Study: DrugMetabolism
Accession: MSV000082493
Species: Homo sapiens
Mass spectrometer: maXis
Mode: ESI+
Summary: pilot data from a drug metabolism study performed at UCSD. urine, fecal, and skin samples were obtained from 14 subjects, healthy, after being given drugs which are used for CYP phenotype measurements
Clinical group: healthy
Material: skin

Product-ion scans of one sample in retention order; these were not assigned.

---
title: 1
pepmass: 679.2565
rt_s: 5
mzs: [163.0699, 337.1000, 338.1075, 365.1320, 366.1357, 366.3890, 417.0894, 438.9387, 507.7789, 513.0234, 519.3627, 529.8381, 533.8514, 539.1663, 553.0947, 555.4680, 559.8015, 583.3970, 622.0264, 637.7281, 645.1233, 652.2621]
intensities: [6, 45, 5, 100, 29, 5, 6, 10, 11, 16, 6, 7, 6, 8, 7, 8, 6, 7, 14, 8, 7, 8]

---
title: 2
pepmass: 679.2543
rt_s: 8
mzs: [260.8796, 337.1076, 338.1124, 365.1355, 366.1374, 366.4344, 367.1425, 442.9486, 450.4383, 468.3134, 477.0092, 482.1909, 495.0168, 594.2610, 599.3676, 604.6627, 623.0012, 626.4413, 635.8339]
intensities: [5, 29, 19, 100, 33, 5, 8, 6, 5, 5, 6, 5, 5, 5, 8, 5, 4, 5, 8]

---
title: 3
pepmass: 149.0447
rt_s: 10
mzs: [95.0438, 100.0159, 105.0287, 110.0061, 116.0518, 117.0340, 118.0332, 121.9642, 124.9715, 128.0173, 130.9586, 133.0160, 134.9903, 140.0287, 146.0278]
intensities: [9, 9, 12, 86, 21, 12, 11, 12, 13, 100, 22, 21, 24, 18, 64]

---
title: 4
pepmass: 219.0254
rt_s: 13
mzs: [113.0696, 116.0680, 126.0321, 129.0982, 130.0826, 143.0232, 146.0195, 164.0324, 167.0187, 173.0286, 180.0919, 191.0394, 192.0557, 200.0423, 200.0704, 202.0392, 202.0747, 202.1021, 203.0956, 209.0438, 217.0471, 219.0256]
intensities: [4, 3, 3, 4, 4, 4, 4, 3, 4, 3, 3, 6, 3, 32, 3, 4, 5, 6, 3, 8, 3, 100]

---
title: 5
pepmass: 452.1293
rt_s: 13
mzs: [85.0198, 106.0451, 127.0349, 145.0477, 183.0481, 192.0518, 200.0398, 245.0452, 247.0530, 263.0643, 264.0791, 265.0796, 270.9665, 272.0638, 273.0811, 274.0800, 275.0730, 281.0727, 282.0865, 290.0781, 362.0963, 363.1081]
intensities: [6, 11, 7, 10, 8, 13, 6, 7, 6, 8, 28, 11, 9, 56, 100, 33, 15, 22, 33, 7, 50, 8]

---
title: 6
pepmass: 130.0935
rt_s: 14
mzs: [84.0399, 84.0747, 86.9737, 98.9692, 112.0392, 112.0839, 113.0900, 116.9820, 119.0109, 128.0220, 130.0917]
intensities: [49, 15, 6, 4, 5, 97, 4, 4, 11, 5, 100]

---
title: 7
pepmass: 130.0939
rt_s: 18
mzs: [84.0395, 85.0274, 85.0429, 93.0685, 97.0027, 98.0078, 101.0122, 107.0140, 112.0814, 113.0787, 116.9825, 130.0928]
intensities: [100, 6, 4, 5, 3, 9, 14, 4, 56, 4, 4, 94]

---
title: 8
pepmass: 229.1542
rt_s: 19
mzs: [84.1038, 105.0289, 130.0474, 132.9741, 138.9982, 142.0822, 143.9449, 144.9572, 149.0559, 151.0354, 152.0679, 160.9836, 164.0669, 168.0992, 183.9924, 186.9553, 193.0444, 200.0029, 204.9790, 208.9764, 226.7870, 229.1545]
intensities: [3, 7, 3, 4, 4, 9, 4, 3, 16, 3, 3, 3, 3, 3, 3, 4, 3, 4, 4, 3, 4, 100]

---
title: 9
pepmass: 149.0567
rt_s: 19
mzs: [100.0224, 103.0350, 104.0483, 105.0286, 124.9980, 130.0480, 130.9546, 131.9977, 144.0027, 149.0563]
intensities: [3, 2, 8, 21, 2, 6, 3, 2, 3, 100]

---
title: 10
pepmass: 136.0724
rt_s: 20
mzs: [91.0506, 92.0426, 117.0341, 119.0368, 131.0205, 136.0732]
intensities: [17, 4, 5, 5, 4, 100]

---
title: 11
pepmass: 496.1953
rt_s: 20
mzs: [97.0245, 119.0444, 123.0460, 130.0467, 136.0713, 147.0383, 165.0515, 181.1329, 182.0429, 182.0802, 183.0826, 184.0806, 273.0172, 275.0082, 305.0095, 320.0273, 323.0333, 337.0995, 338.1096, 362.9962, 365.1302, 380.0489]
intensities: [4, 8, 9, 3, 15, 4, 23, 4, 5, 100, 18, 8, 3, 4, 3, 3, 5, 10, 7, 4, 19, 3]

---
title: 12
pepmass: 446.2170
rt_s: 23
mzs: [86.0930, 122.0698, 132.0988, 133.1043, 134.0376, 149.0560, 152.0559, 179.0300, 203.0523, 233.0785, 248.2234, 257.0707, 282.9605, 312.0574, 338.1335, 377.8985]
intensities: [8, 4, 100, 10, 3, 19, 5, 4, 3, 3, 4, 3, 3, 3, 3, 3]

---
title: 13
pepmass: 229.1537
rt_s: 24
mzs: [105.0273, 111.0014, 114.0492, 129.0493, 132.0998, 141.9559, 142.0844, 146.9540, 149.0574, 150.0644, 158.9738, 163.9451, 173.9904, 175.9734, 177.0199, 181.9490, 182.9220, 183.0327, 184.0030, 200.0229, 203.0330, 229.1550]
intensities: [8, 3, 3, 3, 4, 6, 11, 3, 14, 3, 3, 3, 6, 3, 3, 3, 3, 4, 3, 4, 4, 100]

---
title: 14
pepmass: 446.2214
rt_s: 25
mzs: [132.0800, 132.0999, 149.0565, 150.0653, 152.0526, 159.0779, 204.0476, 204.1022, 217.0367, 218.9780, 233.0772, 275.0707, 278.8622, 337.1147, 350.0218, 382.1269, 384.3996, 409.0362, 409.8917, 417.0868, 423.0849, 428.1682]
intensities: [18, 100, 7, 5, 23, 9, 8, 5, 4, 6, 8, 4, 6, 5, 6, 8, 9, 5, 6, 6, 5, 4]

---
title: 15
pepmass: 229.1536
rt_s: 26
mzs: [105.0280, 140.9402, 141.9518, 142.0840, 145.9260, 149.0568, 150.0570, 163.9391, 177.0369, 184.0629, 185.0265, 187.0516, 196.9806, 205.0244, 207.9654, 210.1161, 211.0978, 211.1418, 216.0516, 218.0157, 226.0215, 229.1556]
intensities: [3, 4, 3, 3, 3, 10, 2, 7, 5, 4, 3, 4, 3, 3, 4, 2, 4, 4, 6, 3, 3, 100]

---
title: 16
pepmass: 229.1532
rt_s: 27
mzs: [105.0310, 113.9809, 127.0382, 138.0511, 141.9541, 142.0922, 149.0557, 150.0561, 157.0105, 163.9369, 166.0510, 173.9819, 181.9485, 182.0083, 184.0611, 186.9541, 191.0774, 195.0513, 196.1218, 206.9350, 207.9642, 229.1550]
intensities: [11, 4, 3, 4, 10, 6, 11, 4, 5, 6, 3, 3, 8, 4, 14, 16, 5, 4, 4, 3, 4, 100]

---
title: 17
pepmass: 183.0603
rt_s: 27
mzs: [100.9369, 103.0384, 113.0298, 113.9623, 114.9501, 125.0617, 126.9659, 130.9644, 131.9757, 133.0869, 133.9271, 136.0372, 140.9503, 141.0017, 141.9557, 142.9868, 148.9705, 155.0622, 159.9666, 177.0431, 177.9793, 183.0592]
intensities: [4, 5, 6, 9, 4, 7, 8, 4, 5, 6, 6, 5, 6, 5, 52, 7, 8, 6, 100, 8, 16, 29]

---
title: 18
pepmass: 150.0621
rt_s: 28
mzs: [76.9265, 105.0298, 107.0429, 113.9614, 127.0258, 132.0014, 141.0191, 146.0219]
intensities: [27, 100, 31, 23, 32, 32, 21, 23]

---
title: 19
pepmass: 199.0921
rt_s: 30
mzs: [137.0074, 139.0332, 156.0687, 159.9678, 164.0675, 165.0967, 174.9740, 176.0096, 180.0255, 181.0139, 188.9883, 199.0919]
intensities: [9, 6, 6, 10, 12, 9, 7, 7, 6, 5, 8, 100]

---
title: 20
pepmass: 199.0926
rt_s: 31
mzs: [84.0356, 139.0482, 139.0742, 140.9489, 150.9747, 154.9983, 163.1477, 164.9645, 173.0106, 173.9576, 174.9873, 175.0249, 176.8767, 191.0242, 194.9929, 199.0922]
intensities: [7, 6, 8, 9, 8, 8, 7, 6, 6, 6, 5, 7, 6, 10, 6, 100]

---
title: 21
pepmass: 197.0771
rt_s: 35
mzs: [85.0983, 99.1046, 109.0609, 126.9356, 131.0661, 151.0696, 154.9429, 155.9728, 157.9970, 160.0450, 166.9993, 170.9382, 172.9860, 179.0668, 182.0309, 185.9216, 186.9333, 186.9867, 193.0354, 197.0777]
intensities: [11, 10, 8, 7, 5, 9, 10, 7, 6, 8, 6, 6, 29, 7, 10, 6, 5, 10, 10, 100]

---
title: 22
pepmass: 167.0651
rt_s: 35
mzs: [84.9530, 103.0515, 105.0284, 109.0610, 120.0774, 121.0792, 131.0423, 167.0660]
intensities: [4, 6, 3, 3, 100, 37, 5, 17]

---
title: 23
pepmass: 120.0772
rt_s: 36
mzs: [96.9907, 103.0508, 109.0197, 120.0745]
intensities: [11, 10, 5, 100]

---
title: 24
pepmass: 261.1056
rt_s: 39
mzs: [123.0800, 163.0177, 172.9431, 178.0164, 192.8853, 193.9037, 208.9983, 213.0571, 224.0948]
intensities: [46, 100, 41, 62, 64, 82, 62, 69, 77]

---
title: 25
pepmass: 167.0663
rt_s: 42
mzs: [84.9565, 105.0269, 120.0770, 123.0186, 124.0884, 125.9840, 143.9933, 154.9585, 158.9988, 163.0168, 167.0654]
intensities: [20, 13, 8, 10, 6, 10, 9, 7, 8, 7, 100]

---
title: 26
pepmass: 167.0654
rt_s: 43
mzs: [84.9542, 104.9970, 105.0312, 106.0309, 107.0831, 120.0741, 125.9824, 128.0059, 132.0256, 143.9940, 145.0110, 145.0312, 145.0600, 146.0162, 149.0952, 150.0220, 151.0366, 161.9990, 163.0287, 167.0656]
intensities: [6, 3, 2, 2, 4, 2, 5, 3, 4, 11, 3, 3, 4, 2, 3, 3, 3, 2, 3, 100]

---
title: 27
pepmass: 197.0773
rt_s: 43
mzs: [88.0415, 110.9736, 151.0327, 155.0000, 174.9734, 179.1049, 190.9639, 190.9878, 197.0777]
intensities: [7, 10, 7, 9, 14, 7, 7, 6, 100]

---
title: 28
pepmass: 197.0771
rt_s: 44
mzs: [105.0324, 118.9244, 121.0972, 138.0393, 138.9474, 149.9559, 155.0008, 157.9716, 165.9706, 167.1046, 173.0397, 176.0801, 181.0879, 190.9497, 191.0067, 197.0757]
intensities: [8, 8, 7, 12, 6, 6, 6, 6, 6, 6, 6, 9, 7, 7, 8, 100]

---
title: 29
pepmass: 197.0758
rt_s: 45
mzs: [85.0600, 102.9450, 105.0321, 135.9449, 140.0124, 153.0430, 154.9677, 155.0725, 160.0563, 162.1775, 163.0359, 165.0432, 172.9739, 173.0255, 173.9796, 174.9785, 177.9195, 181.0464, 181.0747, 186.0504, 190.9564, 197.0775]
intensities: [6, 4, 15, 5, 5, 6, 6, 6, 6, 5, 12, 4, 4, 6, 5, 9, 4, 6, 4, 6, 8, 100]

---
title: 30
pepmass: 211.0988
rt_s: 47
mzs: [99.0404, 105.0284, 135.1099, 149.0558, 150.0607, 162.0036, 163.0748, 166.0319, 167.0657, 171.0086, 175.1503, 186.9873, 189.0042, 199.1408, 204.9999, 207.0167]
intensities: [9, 24, 6, 100, 5, 7, 7, 10, 7, 8, 6, 5, 5, 9, 5, 7]

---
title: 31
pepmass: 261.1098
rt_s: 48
mzs: [90.9458, 98.9762, 131.9419, 142.9337, 179.9660, 181.0630, 195.1396, 200.1164, 217.0635, 229.0720, 233.9935, 234.0246, 242.1348, 243.1478, 252.9340, 261.1092]
intensities: [9, 7, 11, 8, 9, 9, 5, 10, 7, 9, 5, 7, 9, 10, 5, 100]

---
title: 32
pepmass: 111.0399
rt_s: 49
mzs: [86.9947, 88.0039, 99.0115, 106.0107, 106.0449, 111.0395]
intensities: [9, 8, 11, 7, 12, 100]

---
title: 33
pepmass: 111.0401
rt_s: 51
mzs: [82.0033, 86.9983, 93.0270, 96.0996, 107.0106, 111.0402]
intensities: [8, 25, 3, 5, 5, 100]

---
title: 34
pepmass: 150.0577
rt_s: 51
mzs: [99.0419, 105.0284, 106.0321, 109.0616, 127.0559, 150.0556]
intensities: [30, 100, 32, 30, 50, 100]

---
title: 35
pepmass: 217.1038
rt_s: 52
mzs: [105.0300, 106.0311, 163.0252, 179.0020, 187.9245, 193.9464, 195.0478, 197.0131, 198.0136, 207.0321, 215.0235, 215.0733, 217.1040]
intensities: [10, 5, 3, 5, 5, 4, 5, 9, 4, 6, 8, 4, 100]

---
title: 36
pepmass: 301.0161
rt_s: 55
mzs: [108.0634, 131.0732, 154.9655, 156.0728, 159.0752, 163.0769, 176.0898, 185.0755, 186.0874, 215.9897, 221.0577, 222.0607, 223.0165, 223.0506, 223.9902, 225.0731, 240.1251, 246.9844, 251.8876, 254.0247, 256.0661, 301.0170]
intensities: [3, 3, 4, 4, 3, 3, 3, 3, 16, 3, 100, 9, 4, 15, 5, 5, 3, 3, 3, 4, 4, 9]

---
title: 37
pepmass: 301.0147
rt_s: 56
mzs: [136.8955, 163.0850, 185.0823, 186.0881, 187.0930, 197.0794, 204.0280, 221.0575, 222.0360, 222.0598, 223.0589, 250.9353, 299.1090, 301.0189]
intensities: [4, 3, 14, 26, 4, 3, 6, 100, 3, 10, 12, 6, 5, 9]

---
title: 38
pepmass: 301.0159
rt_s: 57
mzs: [157.0846, 186.0913, 204.0284, 221.0580, 222.0580, 223.0539, 301.0177]
intensities: [10, 14, 5, 100, 11, 14, 18]

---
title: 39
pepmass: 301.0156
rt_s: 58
mzs: [117.0612, 157.0792, 170.0573, 185.0826, 186.0864, 187.0840, 204.0304, 221.0559, 222.0626, 223.0560, 228.0610, 283.0240]
intensities: [3, 12, 3, 11, 22, 4, 7, 100, 10, 21, 4, 4]

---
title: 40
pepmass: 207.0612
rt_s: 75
mzs: [87.0395, 99.0404, 106.0334, 136.9544, 149.0104, 161.0646, 178.9995, 179.0973, 184.9599, 207.0623]
intensities: [8, 5, 6, 12, 8, 8, 7, 9, 7, 100]

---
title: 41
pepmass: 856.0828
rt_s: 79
mzs: [233.0787, 235.0580, 236.0655, 239.0698, 393.0006, 460.7710, 518.0399, 542.5639, 566.5996, 573.4084, 622.0362, 623.0433, 640.5137, 644.0169, 645.0925, 656.8843, 663.1065, 663.5913, 677.9050, 706.7658, 706.8460, 720.9476]
intensities: [60, 100, 13, 6, 6, 7, 8, 7, 10, 10, 14, 7, 7, 45, 8, 7, 7, 7, 8, 7, 7, 7]

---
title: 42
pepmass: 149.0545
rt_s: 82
mzs: [104.0050, 105.0298, 107.0467, 119.9415, 132.0007, 149.0572]
intensities: [5, 14, 4, 3, 2, 100]

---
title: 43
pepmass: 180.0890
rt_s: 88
mzs: [84.9527, 105.0341, 118.0406, 139.0549, 140.0519, 143.1044, 144.0608, 157.9753, 162.0764, 164.0720, 171.0835, 172.0806, 173.0745, 180.0869]
intensities: [4, 5, 5, 6, 4, 6, 6, 9, 16, 5, 100, 4, 4, 49]

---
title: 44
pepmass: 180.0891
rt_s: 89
mzs: [107.0889, 115.0151, 125.0890, 130.9665, 130.9946, 142.1841, 143.0476, 143.1039, 144.0597, 144.1067, 145.0682, 151.0655, 153.8233, 157.0343, 159.0474, 161.0632, 162.0805, 162.9385, 171.0523, 171.0825, 172.0798, 180.0890]
intensities: [5, 4, 6, 4, 3, 6, 6, 16, 13, 4, 5, 5, 6, 4, 5, 3, 10, 3, 5, 100, 5, 93]

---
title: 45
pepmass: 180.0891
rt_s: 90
mzs: [117.0162, 125.0924, 141.0188, 143.1049, 144.0581, 153.0804, 157.9693, 159.0343, 159.0646, 162.0751, 168.0833, 171.0831, 180.0884]
intensities: [4, 5, 4, 5, 3, 6, 4, 5, 4, 6, 5, 100, 46]

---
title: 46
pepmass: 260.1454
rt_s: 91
mzs: [83.0796, 85.0606, 118.0415, 125.0709, 125.0924, 143.1034, 144.9683, 155.0310, 165.0649, 171.0834, 173.0784, 180.0889, 185.0852, 188.9807, 198.1070, 199.0570, 215.0358, 216.0068, 217.0724, 241.0407, 243.0372, 244.0320]
intensities: [8, 6, 8, 7, 36, 85, 9, 7, 6, 94, 8, 100, 8, 11, 13, 10, 6, 7, 13, 7, 6, 11]

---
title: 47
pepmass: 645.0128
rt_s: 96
mzs: [125.0910, 149.0562, 153.0504, 337.1128, 382.8122, 394.0110, 451.5262, 462.3298, 466.9520, 481.9339, 484.9334, 495.0108, 511.9445, 532.0845, 538.1187, 538.6032, 540.9815, 550.0128, 571.2252, 572.8251, 636.9911, 645.0090]
intensities: [31, 32, 22, 72, 33, 28, 35, 23, 29, 33, 35, 23, 24, 35, 45, 24, 24, 44, 24, 28, 27, 100]

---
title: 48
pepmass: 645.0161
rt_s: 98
mzs: [181.0099, 206.8652, 218.1067, 267.0432, 306.8582, 314.9563, 337.1141, 338.1333, 340.9274, 365.8535, 409.0165, 446.9544, 467.0230, 481.1303, 481.5287, 482.2399, 518.7735, 527.3816, 539.7003, 582.9788, 592.9123, 645.0173]
intensities: [32, 34, 49, 34, 35, 40, 41, 47, 37, 32, 57, 40, 37, 40, 37, 37, 32, 41, 43, 40, 35, 100]

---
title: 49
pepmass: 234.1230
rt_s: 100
mzs: [108.0758, 113.9606, 175.0641, 175.9155, 189.0401, 190.1314, 191.1362, 198.9763, 205.0805, 211.0561, 211.1093, 217.0735]
intensities: [15, 12, 11, 16, 16, 100, 12, 18, 11, 11, 22, 15]

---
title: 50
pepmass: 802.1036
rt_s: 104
mzs: [181.0520, 181.0832, 182.0921, 183.0993, 184.1068, 188.0616, 275.0171, 395.0748, 419.0127, 419.9127, 466.0177, 499.3115, 522.8384, 568.9286, 622.0394, 622.4861, 643.9960, 645.0274, 647.1910, 740.4006, 748.1420, 757.8988]
intensities: [4, 100, 10, 31, 6, 6, 5, 4, 5, 4, 5, 4, 4, 5, 7, 5, 10, 8, 4, 5, 5, 5]

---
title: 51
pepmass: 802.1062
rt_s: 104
mzs: [149.0589, 181.0818, 182.0875, 182.1385, 182.9497, 183.0969, 386.0663, 433.9546, 554.9955, 580.9764, 586.9611, 587.3847, 604.4420, 610.5737, 622.0194, 644.0121, 645.0115, 705.9778, 730.3798, 784.8129]
intensities: [4, 100, 8, 4, 3, 14, 5, 4, 3, 3, 6, 4, 4, 4, 8, 15, 7, 4, 4, 4]

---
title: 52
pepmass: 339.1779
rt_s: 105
mzs: [181.0825, 337.1046]
intensities: [44, 100]

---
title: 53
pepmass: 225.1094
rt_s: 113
mzs: [113.9571, 119.0775, 147.0316, 152.9697, 184.9347, 184.9635, 207.0924, 212.9512, 215.0202, 217.0176, 225.1091]
intensities: [9, 7, 7, 7, 6, 6, 9, 11, 7, 7, 100]

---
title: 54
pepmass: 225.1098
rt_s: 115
mzs: [127.1111, 154.9408, 157.9902, 159.9649, 165.0875, 179.9760, 184.9657, 185.0994, 196.9205, 197.0788, 203.0201, 207.0969, 208.0880, 225.1074]
intensities: [9, 6, 6, 8, 6, 6, 9, 6, 10, 9, 8, 8, 7, 100]

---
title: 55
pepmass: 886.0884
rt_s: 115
mzs: [265.0689, 265.1485, 266.0691, 297.0791, 368.1632, 444.4537, 527.0267, 536.9896, 566.9665, 582.6199, 598.9680, 603.3524, 613.0696, 622.0362, 627.9763, 641.9236, 644.0165, 644.0669, 645.0222, 673.2093, 722.8959, 734.8184]
intensities: [100, 15, 8, 8, 7, 7, 9, 8, 8, 10, 8, 8, 7, 16, 7, 9, 25, 11, 9, 9, 7, 9]

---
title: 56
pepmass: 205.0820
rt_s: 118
mzs: [97.0185, 105.0283, 145.9445, 146.0569, 147.0385, 168.1110, 177.9551, 181.9487, 182.9961, 205.0801]
intensities: [7, 6, 11, 6, 15, 6, 7, 7, 9, 100]

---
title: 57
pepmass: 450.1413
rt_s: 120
mzs: [123.0417, 124.0428, 148.0531, 151.0377, 211.0036, 215.1412, 229.0023, 236.0453, 249.0361, 267.1232, 286.0772, 303.0881, 304.0941, 304.1177, 304.9703, 306.0815, 320.0486, 327.8817, 334.1024, 353.1241, 413.9643, 448.1771]
intensities: [8, 7, 8, 16, 9, 9, 6, 9, 7, 6, 11, 100, 12, 9, 7, 8, 12, 9, 7, 8, 6, 7]

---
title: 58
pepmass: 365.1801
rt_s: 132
mzs: [125.0586, 142.9996, 149.0542, 175.0359, 184.0474, 192.9963, 209.1024, 211.1001, 217.0825, 228.0764, 231.0978, 233.0710, 235.0902, 243.0972, 286.0379, 299.1204, 314.1075, 347.1286, 347.1683, 348.1689, 351.0220, 365.1812]
intensities: [8, 10, 7, 11, 10, 10, 9, 7, 10, 8, 11, 16, 8, 9, 8, 9, 11, 10, 45, 11, 8, 100]

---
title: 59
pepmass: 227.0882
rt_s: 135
mzs: [131.1024, 136.0488, 139.0736, 141.0472, 153.0882, 163.0381, 163.9392, 167.0686, 168.0710, 178.0581, 179.0747, 181.0858, 181.9435, 182.0834, 195.0664, 197.0740, 199.0623, 204.9636, 209.0799, 211.1337, 225.1111, 227.0898]
intensities: [7, 12, 10, 10, 26, 25, 9, 85, 10, 31, 8, 25, 9, 9, 36, 11, 10, 11, 28, 12, 7, 100]

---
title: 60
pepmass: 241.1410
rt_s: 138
mzs: [87.0423, 111.0756, 113.0672, 117.0508, 141.9548, 143.1044, 151.1087, 155.1019, 177.1262, 181.0459, 183.1346, 203.0712, 210.0879, 211.0471, 213.0552, 216.9098, 223.0975, 224.1059, 225.0399, 234.9816, 237.0366, 241.1411]
intensities: [9, 8, 7, 8, 5, 19, 14, 7, 7, 9, 6, 13, 9, 8, 9, 9, 5, 10, 8, 7, 8, 100]

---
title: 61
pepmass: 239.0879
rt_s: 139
mzs: [89.0578, 105.0298, 115.0679, 125.0183, 125.0616, 135.0368, 137.0911, 154.0271, 154.9360, 163.0551, 163.0724, 164.0778, 171.0642, 197.9036, 205.1228, 220.0582, 223.1302, 233.0274, 237.1070, 239.0850]
intensities: [13, 13, 25, 18, 16, 23, 15, 11, 18, 22, 13, 17, 18, 11, 45, 15, 26, 11, 13, 100]

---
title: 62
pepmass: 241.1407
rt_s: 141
mzs: [113.0661, 141.0917, 144.1041, 153.0540, 153.0814, 170.9935, 174.9679, 180.1078, 183.9828, 202.0613, 205.0717, 205.1183, 206.0703, 207.1402, 211.9557, 216.9770, 220.0504, 223.1013, 223.1271, 230.0338, 230.0957, 241.1405]
intensities: [3, 3, 4, 3, 4, 3, 3, 3, 4, 6, 5, 5, 3, 3, 5, 3, 4, 8, 6, 3, 5, 100]

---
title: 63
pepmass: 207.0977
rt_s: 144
mzs: [83.0447, 105.0321, 105.0619, 116.9599, 119.0440, 121.0937, 125.0937, 142.9990, 149.0593, 149.0933, 150.0332, 158.0042, 161.1243, 165.1247, 179.0694, 185.0805, 187.0660, 189.0896, 191.0303, 195.0564, 196.0997, 207.0967]
intensities: [12, 18, 18, 10, 17, 12, 27, 14, 12, 18, 15, 12, 10, 11, 15, 17, 11, 11, 13, 13, 12, 100]
